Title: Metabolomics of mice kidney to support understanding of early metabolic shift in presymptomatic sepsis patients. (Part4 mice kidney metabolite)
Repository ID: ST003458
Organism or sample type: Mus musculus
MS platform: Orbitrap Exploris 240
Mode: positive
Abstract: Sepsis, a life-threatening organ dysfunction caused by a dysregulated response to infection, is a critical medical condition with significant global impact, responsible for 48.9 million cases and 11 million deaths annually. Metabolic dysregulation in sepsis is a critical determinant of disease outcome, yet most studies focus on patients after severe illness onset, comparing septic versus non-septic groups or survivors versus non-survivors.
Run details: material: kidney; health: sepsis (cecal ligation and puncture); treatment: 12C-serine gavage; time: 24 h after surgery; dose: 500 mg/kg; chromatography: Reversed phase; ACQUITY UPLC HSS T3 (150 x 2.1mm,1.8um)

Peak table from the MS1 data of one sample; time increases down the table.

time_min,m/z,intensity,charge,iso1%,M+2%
6.14,150.058,2.6e5,-,-,-
6.14,656.344,1.9e5,-,-,-
6.15,474.293,1.3e6,-,-,-
6.15,520.254,1.2e6,1,29,-
6.15,556.831,1.2e6,-,-,-
6.15,640.839,9.7e5,2,71,-
6.15,76.039,9.6e5,-,-,-
6.15,414.236,9.1e5,3,84,-
6.15,302.208,9.0e5,-,-,-
6.15,520.317,9.0e5,2,65,-
6.15,132.102,6.5e5,-,-,-
6.15,262.119,5.7e5,-,-,-
6.15,699.065,5.3e5,-,-,-
6.15,656.377,4.8e5,-,-,-
6.15,319.137,4.8e5,-,-,-
6.15,508.273,4.2e5,-,-,-
6.15,283.176,4.2e5,-,-,-
6.15,324.190,3.4e5,-,-,-
6.15,359.228,3.1e5,-,-,-
6.15,563.796,2.8e5,-,-,-
6.15,622.332,2.8e5,-,-,-
6.15,685.118,2.7e5,-,-,-
6.15,288.192,2.6e5,-,-,-
6.15,245.091,2.5e5,-,-,-
6.15,415.303,2.4e5,-,-,-
6.15,366.203,2.2e5,-,-,-
6.15,572.351,1.9e5,-,-,-
6.16,352.187,1.4e6,1,14,-
6.16,644.336,1.1e6,-,-,-
6.16,417.235,8.7e5,2,46,-
6.16,227.079,8.6e5,-,-,-
6.16,146.060,8.4e5,-,-,-
6.16,374.169,8.2e5,-,-,-
6.16,181.061,7.7e5,-,-,-
6.16,387.296,7.4e5,-,-,-
6.16,257.173,7.0e5,-,-,-
6.16,283.129,6.9e5,-,-,-
6.16,461.334,6.8e5,1,22,-
6.16,677.390,6.1e5,3,129,-
6.16,628.360,6.1e5,-,-,-
6.16,400.201,5.9e5,-,-,-
6.16,130.086,5.2e5,-,-,-
6.16,508.544,5.1e5,-,-,-
6.16,214.107,5.0e5,-,-,-
6.16,405.217,4.7e5,-,-,-
6.16,241.658,4.7e5,-,-,-
6.16,433.243,4.4e5,-,-,-
6.16,331.198,4.4e5,-,-,-
6.16,483.315,4.2e5,-,-,-
6.16,72.081,4.0e5,-,-,-
6.16,443.753,3.8e5,-,-,-
6.16,699.398,3.1e5,-,-,-
6.16,482.309,3.0e5,-,-,-
6.16,508.795,2.9e5,-,-,-
6.16,419.245,2.8e5,-,-,-
6.16,213.160,2.8e5,-,-,-
6.16,305.022,2.8e5,-,-,-
6.16,251.137,2.7e5,-,-,-
6.16,508.295,2.5e5,-,-,-
6.16,776.368,2.5e5,2,101,-
6.16,761.413,2.3e5,-,-,-
6.16,185.165,2.2e5,-,-,-
6.17,368.229,1.2e6,-,-,-
6.17,554.797,8.8e5,2,50,-
6.17,312.153,7.9e5,-,-,-
6.17,290.171,5.9e5,-,-,-
6.17,328.732,5.3e5,2,26,-
6.17,370.200,4.4e5,-,-,-
6.17,415.748,4.3e5,2,44,-
6.17,563.624,3.4e5,3,68,-
6.17,535.796,3.4e5,-,-,-
6.17,199.058,3.1e5,-,-,-
6.17,487.324,2.4e5,-,-,-
6.17,445.636,2.2e5,3,61,-
6.19,117.055,1.1e6,-,-,-
6.19,269.147,1.0e6,-,-,-
6.19,497.233,9.5e5,-,-,-
6.19,475.251,8.0e5,-,-,-
6.19,192.069,6.4e5,-,-,-
6.19,144.065,5.6e5,-,-,-
6.19,134.081,4.1e5,-,-,-
6.19,434.257,3.7e5,-,-,-
6.19,201.123,2.8e5,-,-,-
6.19,400.735,1.9e5,-,-,-
6.20,259.105,1.4e6,-,-,-
6.20,382.227,1.1e6,2,44,-
6.20,274.176,8.4e5,-,-,-
6.20,439.267,6.7e5,-,-,-
6.20,410.719,6.6e5,2,63,-
6.20,296.158,5.9e5,-,-,-
6.20,185.128,4.8e5,-,-,-
6.20,346.180,3.6e5,-,-,-
6.20,214.051,3.4e5,-,-,-
6.20,541.650,3.2e5,-,-,-
6.20,820.437,3.0e5,3,85,-
6.20,120.081,2.9e5,-,-,-
6.20,209.138,2.9e5,-,-,-
6.20,260.161,2.6e5,-,-,-
6.20,444.318,2.2e5,-,-,-
6.20,348.177,2.1e5,-,-,-
6.20,432.246,2.1e5,-,-,-
6.20,647.344,2.0e5,-,-,-
6.21,289.116,1.1e6,1,14,-
6.21,594.847,9.1e5,2,65,-
6.21,243.134,9.0e5,-,-,-
6.21,393.727,6.7e5,-,-,-
6.21,326.169,5.8e5,-,-,-
6.21,261.144,5.5e5,-,-,-
6.21,692.918,5.4e5,-,-,-
6.21,735.403,5.4e5,2,63,-
6.21,373.245,4.8e5,-,-,-
6.21,389.239,2.6e5,-,-,-
6.21,605.837,2.5e5,2,58,-
6.21,402.235,2.4e5,-,-,-
6.21,502.251,2.4e5,-,-,-
6.22,599.390,1.6e6,1,36,-
6.22,593.345,1.1e6,3,100,-
6.22,584.377,1.1e6,1,31,-
6.22,360.217,1.1e6,-,-,-
6.22,265.122,9.8e5,-,-,-
6.22,300.701,9.5e5,2,49,-
6.22,292.692,8.1e5,2,33,-
6.22,472.240,7.4e5,1,30,-
6.22,371.229,6.6e5,-,-,-
6.22,339.164,4.8e5,-,-,-
6.22,569.312,3.7e5,2,69,-
6.22,621.766,3.5e5,1,44,-
6.22,371.716,3.5e5,-,-,-
6.22,391.237,3.4e5,-,-,-
6.22,317.182,3.1e5,-,-,-
6.22,619.830,3.1e5,-,-,-
6.22,490.604,2.9e5,-,-,-
6.22,445.511,2.8e5,-,-,-
6.22,494.223,2.7e5,-,-,-
6.22,462.890,2.6e5,-,-,-
6.22,472.325,2.4e5,-,-,-
6.22,211.058,2.4e5,-,-,-
6.22,580.334,2.4e5,-,-,-
6.22,115.075,2.1e5,-,-,-
6.22,424.217,1.9e5,-,-,-
6.23,509.794,1.6e6,2,56,-
6.23,549.986,9.0e5,3,88,-
6.23,233.150,8.9e5,-,-,-
6.23,160.097,7.6e5,-,-,-
6.23,246.170,6.0e5,-,-,-
6.23,327.140,5.7e5,-,-,-
6.23,588.073,3.8e5,-,-,-
6.23,456.268,3.6e5,2,55,-
6.23,635.368,3.3e5,-,-,-
6.23,182.079,3.0e5,-,-,-
6.23,175.126,3.0e5,-,-,-
6.23,843.477,3.0e5,-,-,-
6.23,486.050,2.8e5,-,-,-
6.23,335.218,2.8e5,-,-,-
6.23,632.858,2.3e5,-,-,-
6.23,783.762,2.2e5,-,-,-
6.23,374.237,2.2e5,-,-,-
6.23,633.109,2.0e5,-,-,-
6.23,616.856,1.9e5,-,-,-
6.24,647.398,1.3e6,3,91,-
6.24,312.153,8.9e5,-,-,-
6.24,324.155,7.0e5,-,-,-
6.24,147.076,7.0e5,-,-,-
6.24,346.137,6.7e5,-,-,-
6.24,290.171,6.0e5,-,-,-
6.24,415.261,5.1e5,-,-,-
6.24,288.155,4.9e5,-,-,-
6.24,360.202,4.6e5,-,-,-
6.24,304.187,4.2e5,-,-,-
6.24,310.137,4.1e5,-,-,-
6.24,564.316,3.7e5,-,-,-
6.24,607.865,3.7e5,-,-,-
6.24,576.318,3.3e5,-,-,-
6.24,729.072,3.2e5,3,92,-
6.24,771.758,2.8e5,3,168,-
6.24,610.825,2.5e5,-,-,-
6.24,588.323,2.5e5,-,-,-
6.24,375.224,2.4e5,-,-,-
6.24,485.771,2.2e5,-,-,-
6.24,579.070,2.0e5,2,67,-
6.24,626.379,1.9e5,-,-,-
6.25,314.208,1.2e6,-,-,-
6.25,579.323,3.8e5,-,-,-
6.25,285.124,3.2e5,-,-,-
6.25,348.213,3.2e5,-,-,-
6.25,332.182,2.9e5,-,-,-
6.25,529.986,2.9e5,-,-,-
6.25,576.830,2.4e5,-,-,-
6.25,370.195,2.3e5,-,-,-
6.25,353.179,2.3e5,-,-,-
6.25,688.070,2.1e5,3,139,-
6.25,503.281,2.0e5,-,-,-
6.26,185.128,1.4e6,-,-,-
6.26,239.137,1.3e6,-,-,-
6.26,282.143,4.3e5,-,-,-
6.26,515.794,4.2e5,-,-,-
6.26,592.349,3.3e5,2,58,-
6.26,317.111,3.3e5,-,-,-
6.26,332.218,3.3e5,-,-,-
6.26,530.294,3.2e5,-,-,-
6.26,607.273,3.0e5,-,-,-
6.26,484.759,2.9e5,-,-,-
6.26,681.353,2.7e5,-,-,-
6.26,366.166,2.7e5,-,-,-
6.26,396.178,2.1e5,-,-,-
6.26,603.743,2.1e5,-,-,-
6.26,692.742,2.0e5,-,-,-
6.26,536.313,1.9e5,-,-,-
6.27,508.272,1.4e6,3,93,-
6.27,202.107,8.9e5,-,-,-
6.27,761.905,6.3e5,2,77,-
6.27,209.138,3.3e5,-,-,-
6.27,224.089,2.6e5,-,-,-
6.27,460.313,2.4e5,-,-,-
6.29,320.164,5.9e5,-,-,-
6.29,216.123,5.2e5,-,-,-
6.29,581.989,4.5e5,3,107,-
6.29,297.144,4.3e5,-,-,-
6.29,634.342,3.9e5,-,-,-
6.29,446.743,3.1e5,-,-,-
6.29,555.313,2.5e5,-,-,-
6.29,423.225,2.3e5,-,-,-
6.29,357.213,2.1e5,-,-,-
6.30,625.003,1.6e6,3,107,-
6.30,483.620,1.6e6,3,92,-
6.30,316.187,6.8e5,-,-,-
6.30,362.217,4.8e5,-,-,-
6.30,724.926,4.7e5,-,-,-
6.30,570.804,4.5e5,-,-,-
6.30,532.292,4.5e5,3,85,-
6.30,329.218,4.4e5,-,-,-
6.30,359.229,4.3e5,-,-,-
6.30,683.366,3.8e5,-,-,-
6.30,451.267,3.5e5,-,-,-
6.31,441.788,1.6e6,2,46,-
6.31,606.323,1.1e6,2,63,-
6.31,648.682,1.1e6,3,97,-
6.31,527.355,1.1e6,1,26,-
6.31,722.407,1.0e6,2,85,-
6.31,182.079,9.9e5,-,-,-
6.31,430.266,9.5e5,-,-,-
6.31,341.181,9.1e5,-,-,-
6.31,539.303,8.1e5,3,107,-
6.31,509.298,7.0e5,-,-,-
6.31,293.150,6.6e5,-,-,-
6.31,659.374,4.8e5,-,-,-
6.31,492.319,4.7e5,-,-,-
6.31,294.861,3.6e5,3,43,-
6.31,227.175,3.3e5,-,-,-
6.31,557.844,2.8e5,2,107,-
6.31,371.193,2.7e5,-,-,-
6.31,345.213,2.2e5,-,-,-
6.31,346.714,1.9e5,-,-,-
6.31,500.921,1.9e5,3,57,-
6.31,797.935,1.9e5,2,71,-
6.32,743.456,1.5e6,3,133,-
6.32,72.081,1.4e6,-,-,-
6.32,213.160,8.8e5,-,-,-
6.32,554.313,8.5e5,3,100,-
6.32,324.190,8.1e5,-,-,-
6.32,490.911,6.5e5,3,79,-
6.32,505.620,5.8e5,-,-,-
6.32,409.208,5.3e5,-,-,-
6.32,132.102,5.3e5,-,-,-
6.32,269.126,4.8e5,-,-,-
6.32,85.065,4.6e5,-,-,-
6.32,832.438,4.1e5,-,-,-
6.32,687.032,3.9e5,3,100,-
6.32,736.364,3.7e5,-,-,-
6.32,185.165,3.7e5,-,-,-
6.32,558.094,3.1e5,-,-,-
6.32,833.108,3.1e5,-,-,-
6.32,546.965,2.2e5,3,116,-
6.32,527.302,2.1e5,-,-,-
6.32,610.347,2.0e5,-,-,-
6.32,169.086,1.9e5,-,-,-
6.33,239.137,9.6e5,-,-,-
6.33,330.143,8.9e5,-,-,-
6.33,500.356,8.7e5,-,-,-
6.33,673.039,7.5e5,3,97,-
6.33,289.116,6.4e5,-,-,-
6.33,300.192,6.1e5,1,17,-
6.33,359.265,5.8e5,-,-,-
6.33,264.181,5.2e5,-,-,-
6.33,642.315,4.7e5,2,70,-
6.33,379.712,4.7e5,-,-,-
6.33,531.314,4.6e5,-,-,-
6.33,368.229,4.1e5,-,-,-
6.33,250.681,3.5e5,-,-,-
6.33,331.095,2.8e5,-,-,-
6.33,322.175,2.1e5,-,-,-
6.33,104.071,2.1e5,-,-,-
6.34,295.165,1.4e6,-,-,-
6.34,467.287,1.1e6,1,50,-
6.34,593.780,8.0e5,2,65,-
6.34,671.383,6.8e5,1,33,107
6.34,898.632,6.8e5,-,-,-
6.34,898.832,6.2e5,-,-,-
6.34,898.431,5.9e5,-,-,-
6.34,336.195,5.5e5,-,-,-
6.34,612.845,5.4e5,-,-,-
6.34,750.884,5.3e5,2,60,-
6.34,353.722,4.1e5,-,-,-
6.34,387.272,4.1e5,-,-,-
6.34,839.454,2.3e5,-,-,-
6.34,397.245,1.9e5,-,-,-
6.34,809.451,1.9e5,-,-,-
6.35,292.129,9.2e5,-,-,-
6.35,678.340,6.4e5,2,79,-
6.35,459.941,6.1e5,3,106,-
6.35,372.214,4.6e5,-,-,-
6.35,332.218,4.6e5,-,-,-
6.35,360.216,4.5e5,-,-,-
6.35,689.408,3.7e5,-,-,-
6.35,458.309,3.5e5,-,-,-
6.35,354.200,3.1e5,-,-,-
6.35,183.102,2.8e5,-,-,-
6.35,172.133,2.6e5,-,-,-
6.35,418.265,2.3e5,-,-,-
6.35,199.144,2.3e5,-,-,-
6.35,653.355,1.9e5,-,-,-
6.35,330.202,1.9e5,-,-,-
6.36,299.700,1.3e6,2,44,-
6.36,441.264,1.3e6,2,41,-
6.36,726.895,1.1e6,2,76,-
6.36,573.814,9.7e5,2,66,-
6.36,590.334,8.2e5,3,98,-
6.36,375.159,7.1e5,-,-,-
6.36,836.117,7.0e5,3,150,-
6.36,467.734,6.4e5,2,63,-
6.36,821.444,6.2e5,2,100,-
6.36,452.255,5.6e5,-,-,-
6.36,503.325,5.0e5,-,-,-
6.36,547.966,4.8e5,3,88,-
6.36,561.958,4.1e5,3,74,-
6.36,364.701,3.5e5,-,-,-
6.36,187.108,3.0e5,-,-,-
6.36,489.948,3.0e5,3,93,-
6.36,684.334,2.9e5,-,-,-
6.36,393.213,2.8e5,-,-,-
6.36,737.887,2.6e5,2,84,-
6.36,659.353,2.5e5,-,-,-
6.36,401.240,2.5e5,-,-,-
6.36,502.474,1.9e5,-,-,-
6.36,212.092,1.9e5,-,-,-
6.38,522.291,1.3e6,3,90,-
6.38,287.137,7.1e5,-,-,-
6.38,319.140,6.6e5,-,-,-
6.38,373.245,6.5e5,-,-,-
6.38,261.127,6.2e5,-,-,-
6.38,563.851,5.4e5,2,70,-
6.38,620.375,5.3e5,-,-,-
6.38,855.419,5.1e5,-,-,-
6.38,855.218,4.9e5,-,-,-
6.38,346.180,4.9e5,-,-,-
6.38,617.389,4.8e5,-,-,-
6.38,244.154,4.1e5,-,-,-
6.38,855.018,4.0e5,-,-,-
6.38,395.227,3.9e5,2,60,-
6.38,424.482,3.7e5,-,-,-
6.38,435.264,3.7e5,-,-,-
6.38,536.803,3.5e5,-,-,-
6.38,564.986,3.4e5,-,-,-
6.38,659.607,3.3e5,-,-,-
6.38,497.235,3.0e5,-,-,-
6.38,424.232,2.8e5,-,-,-
6.38,707.895,2.4e5,2,73,-
6.38,806.914,2.0e5,-,-,-
6.39,416.213,1.2e6,1,23,-
6.39,272.186,1.0e6,-,-,-
6.39,333.156,9.2e5,-,-,-
6.39,329.150,8.9e5,-,-,-
6.39,654.786,5.6e5,2,67,-
6.39,507.267,5.4e5,-,-,-
6.39,253.164,3.9e5,-,-,-
6.39,482.741,3.5e5,-,-,-
6.39,262.119,3.3e5,-,-,-
6.39,595.005,2.7e5,-,-,-
6.39,737.048,2.5e5,-,-,-
6.39,437.239,2.4e5,-,-,-
6.39,102.091,1.9e5,-,-,-
6.40,366.202,1.2e6,1,18,-
6.40,379.222,1.0e6,2,38,-
6.40,576.827,7.0e5,2,50,-
6.40,318.203,4.4e5,-,-,-
6.40,353.734,4.0e5,-,-,-
6.40,628.692,4.0e5,3,71,-
6.40,384.887,3.8e5,-,-,-
6.40,393.746,3.1e5,-,-,-
6.40,634.316,2.8e5,3,125,-
6.40,421.281,2.7e5,-,-,-
6.40,698.385,2.4e5,2,81,-
6.40,313.187,1.9e5,-,-,-
6.41,276.134,1.2e6,-,-,-
6.41,756.417,3.1e5,-,-,-
6.41,609.374,2.5e5,-,-,-
6.41,848.465,2.1e5,-,-,-
6.41,484.723,2.1e5,-,-,-
6.42,306.145,1.1e6,-,-,-
6.42,485.810,4.9e5,-,-,-
